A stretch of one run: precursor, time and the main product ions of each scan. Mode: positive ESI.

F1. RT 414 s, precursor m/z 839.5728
<mz_values>163.1146 305.1629 315.1697 340.2564 352.1888 357.2063 380.0262 395.3178 398.2000 415.1820 439.3326 441.2207 449.3446 457.3467 515.2616 516.2598 517.2662 520.1985 559.1300 559.2820 559.3079 560.2799 561.2837 608.2732 612.4437 634.4369 653.3871 695.3260 739.1135 750.4333 775.5529 836.0546 836.6345 837.4994 837.5519 839.5680</mz_values>
<intensity_values>1.8 2.1 2.0 2.1 3.0 1.7 2.1 1.8 1.8 2.2 2.8 2.3 2.9 2.0 16.9 5.4 1.7 1.6 1.7 4.4 3.8 1.6 1.9 2.0 1.8 1.6 1.9 2.8 2.0 1.7 1.6 2.7 2.9 2.5 1.7 100.0</intensity_values>

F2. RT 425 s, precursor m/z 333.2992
<mz_values>89.0582 100.1184 114.1375 125.1362 133.0889 134.0943 141.1687 149.0614 151.0968 152.0979 165.1676 171.1149 279.1466 282.2600 313.2688 315.2657 317.3052 331.1608 331.2155 333.2962</mz_values>
<intensity_values>17.6 8.9 20.0 11.8 30.5 17.4 15.8 24.7 100.0 9.2 23.2 13.4 17.6 14.2 18.9 10.0 18.2 4.2 11.1 68.9</intensity_values>

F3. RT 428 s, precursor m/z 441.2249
<mz_values>89.0588 133.0805 142.9365 151.0952 231.0593 241.2478 268.1809 361.2636 369.1808 380.2905 381.3338 383.2456 394.2532 403.3685 426.3084 439.1885 439.3258 441.2236</mz_values>
<intensity_values>3.9 3.1 8.2 9.6 3.3 3.0 3.6 3.3 2.1 1.7 2.5 2.8 3.8 2.9 1.1 2.9 2.2 100.0</intensity_values>

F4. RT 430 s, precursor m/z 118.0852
<mz_values>118.0859</mz_values>
<intensity_values>100.0</intensity_values>

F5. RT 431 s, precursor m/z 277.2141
<mz_values>137.0982 203.0775 223.1716 241.1909 275.1611 277.2127</mz_values>
<intensity_values>7.4 10.5 10.0 7.1 9.0 100.0</intensity_values>

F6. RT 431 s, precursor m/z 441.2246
<mz_values>82.1114 89.0618 128.9773 133.0826 134.0881 151.0929 151.1914 155.1766 196.2095 215.1160 233.0749 251.1212 258.8674 283.1842 325.3026 328.2062 357.7705 361.3312 362.3414 363.0579 363.3340 383.3145 409.1850 438.7695 438.8809 439.2496 441.2232</mz_values>
<intensity_values>3.3 14.4 3.3 38.3 10.7 53.3 2.7 16.4 9.2 4.5 8.3 10.5 7.8 10.1 10.5 2.7 2.9 48.4 24.4 2.0 9.6 7.2 9.7 8.7 6.9 7.9 100.0</intensity_values>

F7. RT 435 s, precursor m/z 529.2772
<mz_values>117.0975 139.0693 189.1619 198.8612 207.2127 223.1286 226.2192 239.1479 249.1514 249.1942 255.2039 269.1743 277.2126 283.2029 313.2045 317.2438 319.2251 321.0400 387.2171 405.2960 406.0427 409.3220 409.3499 410.3321 429.1881 429.2357 449.3255 449.3869 463.2711 485.2543 486.2534 487.2383 491.2334 526.4199 527.2031 529.2792</mz_values>
<intensity_values>1.8 1.2 1.1 1.0 1.7 0.9 0.8 6.1 1.1 1.2 1.2 1.1 2.5 1.1 1.1 1.1 1.6 0.9 1.1 3.0 0.8 1.8 2.3 2.1 1.4 0.8 1.3 3.5 1.0 7.5 4.7 0.9 1.1 0.8 1.5 100.0</intensity_values>

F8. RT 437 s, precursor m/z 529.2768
<mz_values>142.9415 173.1279 219.1387 221.1457 223.8880 239.1506 247.1709 250.2091 255.2679 285.2032 287.1936 300.2043 312.2037 313.2965 333.2792 345.2298 353.2794 355.2265 370.2622 371.2512 405.2955 409.3210 409.3491 411.2840 413.2898 425.2284 432.2741 449.3024 449.3821 450.3803 485.2501 486.2206 488.3813 513.4293 527.2727 529.2797</mz_values>
<intensity_values>1.8 1.0 1.1 1.2 0.9 4.2 1.0 1.0 0.9 0.9 1.4 1.1 1.1 1.6 1.4 1.1 1.2 1.6 1.3 0.9 1.0 1.5 1.9 0.9 1.0 0.9 1.1 1.0 3.1 1.0 2.1 2.1 1.1 0.9 1.4 100.0</intensity_values>

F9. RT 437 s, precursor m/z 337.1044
<mz_values>137.1343 139.1448 164.0145 195.1739 237.1852 274.1082 279.2234 286.7989 292.1845 318.0598 320.1928 321.1315 335.2458 337.1072</mz_values>
<intensity_values>4.8 1.9 5.1 3.8 13.5 3.9 5.6 1.7 4.2 1.1 3.1 5.0 5.3 100.0</intensity_values>

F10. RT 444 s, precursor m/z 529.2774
<mz_values>100.1229 133.0873 151.0999 177.1116 185.0971 211.2450 221.1516 237.1531 239.1466 239.1796 240.1484 254.2393 255.2762 299.2893 300.3006 329.2031 333.2519 336.3334 343.3122 361.2781 361.3409 395.2564 409.3228 410.3291 413.2550 441.2192 449.3861 450.3811 451.3955 454.3327 471.3528 473.1722 492.4228 526.3087 527.3391 529.2775</mz_values>
<intensity_values>1.3 2.6 1.6 2.4 1.7 2.2 1.0 1.4 12.7 1.2 4.0 1.5 1.2 1.3 1.7 1.4 1.5 1.1 1.2 1.3 1.6 1.0 1.1 1.0 1.3 1.5 50.7 19.6 1.8 1.1 1.0 1.2 1.4 1.3 1.3 100.0</intensity_values>

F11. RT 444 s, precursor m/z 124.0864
<mz_values>123.9627 124.0410 124.0871</mz_values>
<intensity_values>13.1 6.2 100.0</intensity_values>

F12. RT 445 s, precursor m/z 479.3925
<mz_values>97.0979 133.0904 162.1366 195.0968 195.1271 199.0862 216.0798 233.0868 283.1768 285.2868 329.3069 381.0175 411.2826 421.3148 423.2286 433.3728 436.3686 437.2947 441.3582 477.2731</mz_values>
<intensity_values>24.6 31.9 21.7 32.4 44.0 26.6 21.3 41.1 100.0 38.6 59.9 23.7 18.4 27.5 19.3 33.8 21.3 13.5 28.5 15.0</intensity_values>

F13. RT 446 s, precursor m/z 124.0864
<mz_values>83.0574 124.0874</mz_values>
<intensity_values>3.8 100.0</intensity_values>

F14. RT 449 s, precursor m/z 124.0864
<mz_values>105.9493 124.0862</mz_values>
<intensity_values>2.5 100.0</intensity_values>

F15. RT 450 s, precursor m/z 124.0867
<mz_values>123.0509 123.0927 123.9623 124.0358 124.0640 124.0884</mz_values>
<intensity_values>14.2 8.1 11.9 5.9 7.1 100.0</intensity_values>

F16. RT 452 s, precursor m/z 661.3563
<mz_values>239.0856 265.1034 283.1127 300.3044 337.1071 497.3768 541.4049 542.4059 543.4115 581.3972 581.4579 582.4641 661.3510</mz_values>
<intensity_values>0.6 1.0 0.9 0.6 0.5 0.5 8.7 2.5 0.6 1.7 2.7 0.8 100.0</intensity_values>

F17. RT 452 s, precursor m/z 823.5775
<mz_values>161.1161 176.0899 177.1101 204.0582 321.2423 340.0164 353.9583 359.2458 370.7397 407.1343 466.8771 481.2540 492.2968 548.3646 681.4244 682.4233 705.3808 705.4340 706.3876 723.4805 738.7094 765.5198 777.3618 802.5957 818.6025 820.4995 820.6143 822.0112 823.5770</mz_values>
<intensity_values>0.8 0.7 0.6 0.9 0.9 1.0 0.7 0.7 0.9 0.6 0.6 0.6 0.5 0.7 0.6 0.5 1.9 0.6 1.4 0.7 0.5 0.7 0.5 0.5 1.0 1.0 1.3 1.1 100.0</intensity_values>

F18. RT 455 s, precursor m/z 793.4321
<mz_values>95.0470 98.1078 133.0708 165.0947 229.1159 256.1294 287.1457 303.0410 309.1197 325.0785 343.3310 368.3910 415.2167 415.2496 438.3375 455.2474 467.3966 469.2848 485.3917 497.3885 585.4532 628.9078 673.4868 674.4830 675.4999 689.4594 693.5172 694.5107 713.5373 714.5384 735.5209 736.5361 737.5616 776.6166 790.5601 793.4352</mz_values>
<intensity_values>0.9 1.4 1.2 0.9 0.7 0.7 1.4 0.7 0.8 0.7 0.9 1.0 1.0 0.8 0.8 0.9 0.7 0.7 0.7 0.7 1.0 0.8 12.1 5.0 0.7 0.7 1.2 0.7 3.1 0.9 0.9 0.7 0.7 1.0 1.0 100.0</intensity_values>

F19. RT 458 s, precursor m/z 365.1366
<mz_values>133.1020 153.1241 165.0935 205.1141 239.0728 241.7642 276.2013 307.2609 313.2629 345.2816 348.3194 363.1796 363.2221 363.2382 363.2829 363.3268 365.1350</mz_values>
<intensity_values>10.7 2.7 10.0 10.7 7.9 3.1 6.6 6.3 5.5 7.4 7.9 11.1 4.4 4.9 50.7 4.9 100.0</intensity_values>

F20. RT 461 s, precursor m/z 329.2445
<mz_values>83.0817 95.0438 99.1129 109.1058 111.0871 157.0813 173.9626 193.1252 208.1188 247.2407 253.2537 265.2502 267.2095 270.2843 290.1451 297.2744 299.2428 311.2892 313.2713 327.2221 327.2626 329.2397</mz_values>
<intensity_values>9.8 1.6 5.0 9.6 6.7 2.2 2.2 10.7 6.6 16.2 5.7 5.1 6.2 10.1 5.4 4.3 2.1 26.5 4.1 4.6 6.7 100.0</intensity_values>

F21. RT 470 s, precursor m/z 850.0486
<mz_values>184.9638 201.1227 201.1655 227.9222 245.9325 291.0177 293.2159 299.9289 319.9343 341.9125 346.9743 359.9451 363.2392 431.9487 447.0904 471.9515 493.2569 499.2516 523.9447 539.3105 543.9765 563.9739 575.4802 583.9666 593.9733 595.3520 635.9531 657.9589 675.9844 676.9847 691.3884 696.0100 790.0121 808.0009 808.9740 850.0452</mz_values>
<intensity_values>3.9 4.9 3.0 3.8 5.5 4.0 3.5 4.3 4.6 4.9 2.9 7.7 4.4 8.3 2.9 2.9 3.6 5.7 3.8 4.1 5.0 5.5 3.3 7.9 4.4 3.4 3.9 3.4 10.6 3.6 3.4 3.0 3.0 100.0 12.1 32.1</intensity_values>

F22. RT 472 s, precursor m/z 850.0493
<mz_values>133.0629 163.1123 184.0641 191.1460 207.1431 236.9656 237.9362 248.9194 256.9709 266.1106 267.9903 292.9235 317.9402 319.9445 396.1678 406.3024 410.2603 415.2193 421.2902 431.9526 491.3241 499.2603 543.9602 555.3376 581.3663 594.4703 635.9621 675.9888 695.9852 697.4501 808.0014 809.0142 810.0071 847.3677 848.4982 850.0516</mz_values>
<intensity_values>5.9 4.7 4.8 5.2 5.3 11.1 4.6 5.4 6.6 5.0 4.8 6.7 8.1 4.9 4.0 4.5 5.2 4.0 4.3 8.9 5.7 4.9 4.3 4.8 7.2 4.6 8.1 4.9 6.8 4.0 100.0 17.7 7.5 5.3 5.0 46.2</intensity_values>

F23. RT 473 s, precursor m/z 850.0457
<mz_values>194.0751 208.9585 236.9598 244.9198 247.0119 247.1107 253.9882 258.8192 265.9969 266.2584 278.0687 298.9120 301.0116 348.9753 359.9502 411.9346 431.9523 436.9424 447.3769 451.3407 460.9489 471.9645 472.9290 482.9732 543.9645 563.9553 564.9873 583.9648 583.9996 655.9719 675.9808 807.9933 809.0030 811.9948 847.5783 850.0453</mz_values>
<intensity_values>3.4 4.8 5.2 3.2 7.0 3.9 4.1 3.3 3.2 3.4 3.7 3.5 3.7 4.5 5.2 4.7 3.6 3.6 6.0 3.3 4.4 4.4 3.2 3.5 7.3 8.5 3.9 5.1 3.9 7.4 10.7 100.0 29.4 3.7 3.5 30.2</intensity_values>

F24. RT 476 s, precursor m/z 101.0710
<mz_values>100.0783 100.9469 101.0722</mz_values>
<intensity_values>17.5 13.6 100.0</intensity_values>

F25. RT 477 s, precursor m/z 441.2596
<mz_values>165.1295 191.1366 196.1311 201.1599 252.1233 261.1667 311.1489 339.3038 404.0962 423.3799 439.2466 439.3150 441.2580</mz_values>
<intensity_values>4.1 6.1 5.7 4.3 1.3 2.0 5.4 2.7 2.8 3.5 4.3 10.7 100.0</intensity_values>

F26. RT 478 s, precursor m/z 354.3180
<mz_values>98.1010 111.1146 117.0756 179.1437 230.1523 243.2884 251.2742 266.2431 273.2519 280.1567 291.2586 295.2625 307.2620 313.2932 315.2864 331.3005 332.3069 352.2805 354.3182</mz_values>
<intensity_values>13.2 11.7 13.7 4.0 14.5 4.0 13.0 5.5 11.5 12.1 12.1 12.1 8.1 20.7 7.0 79.7 19.2 11.2 100.0</intensity_values>

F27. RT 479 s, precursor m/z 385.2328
<mz_values>97.0959 115.0927 157.0970 160.1204 161.1306 173.1254 241.2142 268.2030 269.1158 273.2109 277.1393 294.2885 325.3052 338.3514 351.3732 353.1938 366.3420 368.3344 383.2970 385.2305</mz_values>
<intensity_values>7.6 7.0 8.7 2.4 7.3 7.9 7.8 4.0 9.9 3.5 10.5 5.3 6.2 6.9 2.6 4.6 4.6 32.9 15.4 100.0</intensity_values>

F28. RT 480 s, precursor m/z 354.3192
<mz_values>111.0629 123.1149 128.9629 145.0991 147.0851 165.0436 165.0927 229.1554 229.1926 230.1399 247.2010 253.1376 295.1870 299.1191 300.2697 307.2811 308.2691 312.3204 313.2946 329.2839 331.3004 332.2900 335.1761 337.2683 350.3099 352.1755 354.3177</mz_values>
<intensity_values>15.4 11.6 3.6 13.2 17.2 6.1 9.1 11.0 5.5 15.8 8.7 13.4 9.7 8.1 11.6 16.8 9.7 6.1 27.6 15.0 97.2 17.0 6.7 12.2 9.7 9.7 100.0</intensity_values>

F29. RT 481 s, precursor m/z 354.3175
<mz_values>95.0813 113.0801 114.0797 138.0521 139.0764 170.0514 189.0060 191.0287 196.1006 196.8652 203.1759 204.1873 230.1382 232.2100 232.2310 251.1269 267.1283 268.9775 307.2608 307.2850 313.2917 331.3107 332.3079 333.3064 336.3010 337.2060 337.3134 338.2101 349.3172</mz_values>
<intensity_values>8.8 27.9 17.0 17.7 20.5 33.6 27.9 18.0 27.2 13.4 15.2 14.1 25.1 3.9 3.9 18.0 12.7 24.0 33.9 19.1 40.3 100.0 64.6 38.2 17.7 11.7 18.4 13.8 38.9</intensity_values>

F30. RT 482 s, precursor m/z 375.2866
<mz_values>165.0630 267.1260 286.0102 319.1601 327.1928 332.3122 338.8981 343.0250 373.2694 373.3421 375.2824</mz_values>
<intensity_values>12.6 23.7 17.7 6.0 14.0 9.4 14.9 5.4 47.7 14.3 100.0</intensity_values>

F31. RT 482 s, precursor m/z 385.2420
<mz_values>171.1167 219.0674 243.0829 245.1136 255.2135 255.8964 285.2601 297.2765 311.3038 325.0857 325.2071 326.0211 338.3410 342.1982 367.3428 383.1592 383.2415 383.2748 383.3110</mz_values>
<intensity_values>22.2 30.9 18.9 14.4 16.1 7.4 18.5 14.4 28.0 25.1 12.3 14.4 36.6 14.0 9.1 23.9 16.5 100.0 15.2</intensity_values>

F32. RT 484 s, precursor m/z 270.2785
<mz_values>83.0480 93.0739 205.1949 210.1174 211.1687 223.2105 235.2118 270.2823</mz_values>
<intensity_values>5.6 9.3 21.0 4.4 1.8 3.9 5.0 100.0</intensity_values>

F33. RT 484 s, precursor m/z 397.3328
<mz_values>93.0691 186.9103 203.0103 215.1893 215.8389 221.0440 237.1182 237.2104 237.2305 238.2246 251.1254 268.1273 296.2983 299.1568 306.2287 355.3139 379.3279 380.3167 395.1500 395.2294 395.2813</mz_values>
<intensity_values>71.3 71.3 62.5 48.8 22.5 72.5 50.0 85.0 58.8 46.2 51.2 77.5 38.8 66.3 22.5 56.2 52.5 35.0 71.3 92.5 100.0</intensity_values>

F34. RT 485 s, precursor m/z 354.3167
<mz_values>95.0157 101.0361 118.0792 123.0448 145.1039 189.0965 193.1623 241.1035 245.2294 254.3044 271.2384 289.2452 293.2448 296.0514 307.2632 308.2728 309.2758 312.9817 313.2937 322.2877 329.2780 330.9435 331.3014 331.9734 332.2987 334.7388 352.1761 352.2139 354.3178</mz_values>
<intensity_values>14.5 9.8 10.7 11.6 16.1 6.7 14.3 8.9 6.9 6.9 8.7 2.7 10.0 9.6 18.9 9.1 6.4 12.2 14.2 8.9 9.4 6.4 100.0 6.7 18.0 3.1 7.6 10.5 86.6</intensity_values>

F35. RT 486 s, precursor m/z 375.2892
<mz_values>107.0797 195.1165 212.1302 340.2261 355.3269 373.1932</mz_values>
<intensity_values>60.6 81.7 22.5 100.0 76.1 94.4</intensity_values>

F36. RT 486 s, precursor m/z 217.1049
<mz_values>131.0919 175.1228 217.1065</mz_values>
<intensity_values>13.2 18.4 100.0</intensity_values>

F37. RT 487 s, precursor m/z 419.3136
<mz_values>101.0731 153.0962 212.9970 270.9569 342.9395 358.3289 370.8426 417.2665 417.3495 419.3084</mz_values>
<intensity_values>15.1 13.2 4.8 7.9 4.2 11.4 11.6 5.0 10.6 100.0</intensity_values>

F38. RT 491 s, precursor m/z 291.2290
<mz_values>107.0727 127.0037 166.0954 181.1211 233.0810 248.1690 291.2249</mz_values>
<intensity_values>22.8 4.7 29.3 31.0 28.0 40.5 100.0</intensity_values>

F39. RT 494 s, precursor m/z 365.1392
<mz_values>95.0791 141.1672 166.1227 167.0368 237.2121 261.1432 319.2614 321.2759 330.2536 334.3056 338.0976 347.3320 363.2161 363.2440 365.1353</mz_values>
<intensity_values>8.9 8.3 4.7 4.8 6.2 6.0 6.0 4.3 5.3 4.2 5.0 4.8 5.2 8.4 100.0</intensity_values>

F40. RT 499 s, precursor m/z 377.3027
<mz_values>149.1335 233.0492 269.2497 317.3060 343.2708 358.0537 377.2981</mz_values>
<intensity_values>6.9 12.8 20.8 13.2 17.7 18.1 100.0</intensity_values>

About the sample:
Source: Homo sapiens
Acquired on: maXis
Preparation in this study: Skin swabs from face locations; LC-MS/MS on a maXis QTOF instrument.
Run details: material: facial skin swab; time: day 14, 24 hours after use; treatment: Colgate facial cleanser
Dataset: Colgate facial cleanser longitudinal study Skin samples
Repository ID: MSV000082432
